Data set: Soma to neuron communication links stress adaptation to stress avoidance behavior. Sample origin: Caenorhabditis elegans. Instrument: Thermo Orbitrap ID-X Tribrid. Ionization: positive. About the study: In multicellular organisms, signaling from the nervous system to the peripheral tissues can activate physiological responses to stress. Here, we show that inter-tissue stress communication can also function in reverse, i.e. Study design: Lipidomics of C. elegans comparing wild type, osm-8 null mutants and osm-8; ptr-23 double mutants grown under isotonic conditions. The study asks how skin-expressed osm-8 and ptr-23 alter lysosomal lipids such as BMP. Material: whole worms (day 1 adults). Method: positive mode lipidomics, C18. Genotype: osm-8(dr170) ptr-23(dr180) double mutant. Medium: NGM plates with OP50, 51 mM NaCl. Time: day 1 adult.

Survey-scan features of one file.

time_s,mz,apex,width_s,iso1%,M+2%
813,671.5147,1.4e5,8,43,-
815,746.5693,3.2e5,18,54,-
815,658.5195,2.3e5,8,67,-
815,778.5354,1.7e5,9,64,-
815,700.5663,1.7e5,8,-,-
815,480.2802,1.4e5,24,-,-
816,794.5684,2.6e5,12,46,-
816,437.3454,2.6e5,49,-,-
816,790.5353,2.2e5,11,52,-
816,570.5456,1.8e5,8,-,-
816,830.6378,1.6e5,11,50,-
818,772.5847,1.6e6,9,49,-
818,821.6028,2.8e5,11,-,-
818,818.6378,2.0e5,9,38,-
818,873.7050,1.5e5,8,-,-
819,834.5977,1.0e6,9,51,-
819,870.6688,6.0e5,11,46,15
819,658.5401,5.8e5,9,44,-
819,778.5956,2.9e5,11,55,-
819,682.5403,2.1e5,11,45,-
821,649.4801,3.6e5,8,43,-
821,672.5562,3.1e5,8,58,-
821,808.6191,2.8e5,9,54,-
821,568.5299,1.5e5,8,-,-
821,285.1696,1.5e5,61,-,-
821,274.2740,1.4e5,53,-,-
822,550.6282,3.7e5,11,38,-
822,764.5585,3.1e5,9,-,-
824,728.5586,6.9e5,11,51,17
824,776.5579,2.3e5,8,62,-
824,911.7203,1.4e5,11,66,-
827,772.5248,5.5e5,9,48,-
827,692.5221,4.3e5,9,48,-
827,304.1753,2.2e5,59,-,-
827,824.5752,1.9e5,11,-,-
828,770.6053,3.4e5,11,46,-
828,941.6797,2.0e5,9,53,-
828,865.6511,1.6e5,6,-,-
830,1468.0737,3.9e5,6,90,45
830,1474.0849,1.6e5,8,93,-
830,408.2226,1.5e5,55,-,-
831,1494.0881,3.1e5,6,75,-
833,780.5533,1.5e6,9,48,-
833,740.5198,2.8e5,14,49,-
833,1436.0683,2.5e5,11,101,47
834,1462.0841,9.6e5,9,94,45
834,806.6375,3.1e5,9,47,-
834,770.5674,2.3e5,11,44,-
836,1488.0993,8.7e5,8,106,50
836,1492.1312,5.8e5,9,85,40
836,766.5353,5.2e5,11,50,-
837,796.5820,1.4e6,11,47,-
837,745.6215,1.3e6,9,49,11
839,794.6051,4.3e5,8,45,-
839,729.4246,4.2e5,15,53,-
839,702.5430,2.5e5,9,51,-
839,836.6160,2.1e5,9,46,-
839,774.5634,1.7e5,9,-,-
843,483.4769,4.1e5,9,45,-
843,903.7144,1.4e5,8,-,-
843,465.4663,1.3e5,8,-,-
845,873.7050,2.5e5,8,73,-
845,798.0928,2.4e5,6,-,-
845,787.6422,2.2e5,6,-,-
845,824.5580,1.5e5,6,49,-
845,887.7197,1.4e5,8,-,-
848,540.4469,1.5e5,105,-,-
850,740.5590,5.4e5,8,-,-
850,810.6008,4.1e5,8,-,-
850,434.2382,1.7e5,64,-,-
851,723.5300,6.5e5,11,-,-
851,770.6050,5.8e5,15,57,-
851,608.5250,4.3e5,9,-,-
851,793.5643,4.2e5,11,59,-
851,1437.0461,4.0e5,14,-,-
851,1070.7567,2.2e5,11,-,-
851,1475.0621,1.8e5,9,109,-
853,720.5112,1.4e6,9,-,-
853,1430.9963,1.1e6,6,96,68
853,778.5898,5.0e5,8,-,-
853,758.5683,3.6e5,8,-,-
853,694.4950,3.3e5,11,48,-
853,339.2891,2.8e5,9,-,-
853,786.5355,2.8e5,15,-,-
854,794.5855,1.5e6,11,61,-
854,1463.0617,1.4e6,9,99,63
854,607.3913,6.9e5,9,29,-
854,607.3760,6.2e5,6,-,-
854,808.6207,5.4e5,8,-,-
854,551.3279,3.6e5,9,-,-
854,774.5406,3.4e5,6,-,-
854,862.6314,3.3e5,8,-,-
854,863.6348,3.2e5,8,-,-
854,701.4088,2.1e5,11,-,-
854,1363.8548,2.1e5,8,74,-
856,722.5271,1.2e6,11,-,-
856,684.5564,9.0e5,8,38,-
856,1439.0835,7.4e5,6,-,-
856,741.5771,3.7e5,11,-,-
856,728.5592,2.6e5,8,-,-
857,748.5846,1.3e6,9,45,-
857,758.6098,6.9e5,12,47,-
857,797.6141,5.7e5,11,-,-
857,656.5824,3.0e5,6,-,-
859,770.5695,1.6e6,9,45,-
859,497.5291,4.7e5,8,-,-
859,1325.9993,4.7e5,6,88,-
859,644.6188,3.3e5,8,-,-
859,461.5081,2.6e5,6,-,-
859,627.5924,1.8e5,6,-,-
860,1321.0445,7.7e5,6,91,51
860,1350.0792,4.8e5,6,-,-
860,1304.0183,3.6e5,6,111,-
860,802.5957,2.7e5,8,52,-
860,769.6078,1.7e5,6,-,-
860,283.1541,1.7e5,26,-,-
860,301.1645,1.6e5,26,-,-
862,1299.1620,1.5e6,6,88,43
862,469.4977,1.5e6,8,33,-
862,684.6134,1.5e6,9,48,-
862,433.4766,7.7e5,8,42,-
862,742.6918,6.8e5,8,54,-
862,1304.1173,6.7e5,6,99,-
862,1283.1389,4.4e5,6,-,-
862,1415.1643,4.3e5,6,82,-
862,1441.1807,3.8e5,9,101,-
862,760.5852,2.5e5,20,50,-
862,1463.1619,1.9e5,6,89,-
862,451.4873,1.6e5,6,-,-
862,1437.1445,1.5e5,6,-,-
863,632.5248,9.0e5,9,48,10
863,700.6451,4.9e5,8,42,-
863,714.6604,4.3e5,8,51,-
863,620.5245,4.2e5,17,38,-
863,776.5799,2.4e5,8,41,-
863,637.4801,1.4e5,6,-,-
865,684.5560,3.7e5,9,-,-
865,390.2123,1.7e5,23,-,-
865,257.1383,1.4e5,99,-,-
866,686.5719,1.3e6,9,50,12
866,663.4956,1.2e6,9,45,12
866,796.6206,4.9e5,9,54,-
866,392.2643,2.9e5,23,-,-
866,466.3009,1.5e5,26,-,-
866,679.4693,1.4e5,6,-,-
868,364.2330,4.8e5,23,19,-
868,772.5851,4.1e5,9,51,-
868,336.2016,2.9e5,304,-,-
868,478.3890,2.9e5,23,33,-
868,688.5277,2.9e5,8,43,-
868,352.2329,2.7e5,20,-,-
868,360.2380,2.4e5,26,-,-
868,1072.3082,2.1e5,6,86,-
868,641.5144,1.8e5,9,48,-
868,748.5247,1.7e5,6,-,-
868,406.2798,1.7e5,23,-,-
868,460.2905,1.7e5,24,-,-
868,582.5092,1.6e5,11,-,-
868,330.1911,1.6e5,26,-,-
868,450.3059,1.5e5,21,-,-
868,430.2798,1.4e5,23,-,-
868,522.3271,1.4e5,20,-,-
869,850.6315,4.8e5,11,56,-
869,390.2486,4.1e5,26,-,-
869,834.5981,3.7e5,9,52,-
869,348.2380,2.0e5,26,-,-
869,870.6692,2.0e5,9,54,-
871,714.5431,1.5e6,12,43,-
871,766.5356,5.6e5,9,43,-
871,1488.0990,4.5e5,8,106,-
871,740.5586,3.1e5,11,39,-
871,756.5537,2.3e5,8,56,-
871,360.2017,1.8e5,24,-,-
871,388.2330,1.7e5,24,-,-
872,362.2173,7.1e5,26,-,-
872,728.5590,6.5e5,8,52,-
872,794.6055,6.3e5,9,59,-
872,406.2435,4.8e5,23,-,-
872,346.2223,4.5e5,24,-,-
872,464.2852,3.2e5,21,18,-
872,432.2954,2.4e5,23,-,-
872,348.2016,2.3e5,24,-,-
872,374.2537,2.1e5,23,-,-
872,432.2591,1.9e5,26,-,-
872,764.5569,1.8e5,8,-,-
872,1450.0847,1.7e5,6,-,-
872,322.1859,1.7e5,242,-,-
872,490.3010,1.5e5,23,-,-
872,480.2801,1.4e5,21,-,-
874,1476.1002,5.1e5,8,89,42
874,413.2661,4.6e5,21,28,-
874,420.2592,4.2e5,24,21,-
874,448.2904,3.5e5,24,-,-
874,790.6397,3.4e5,8,37,-
874,849.6018,3.2e5,8,57,-
874,438.2696,1.9e5,23,-,-
874,267.1591,1.8e5,257,-,-
874,492.2802,1.5e5,24,-,-
874,504.3166,1.5e5,23,-,-
874,894.6600,1.5e5,6,-,-
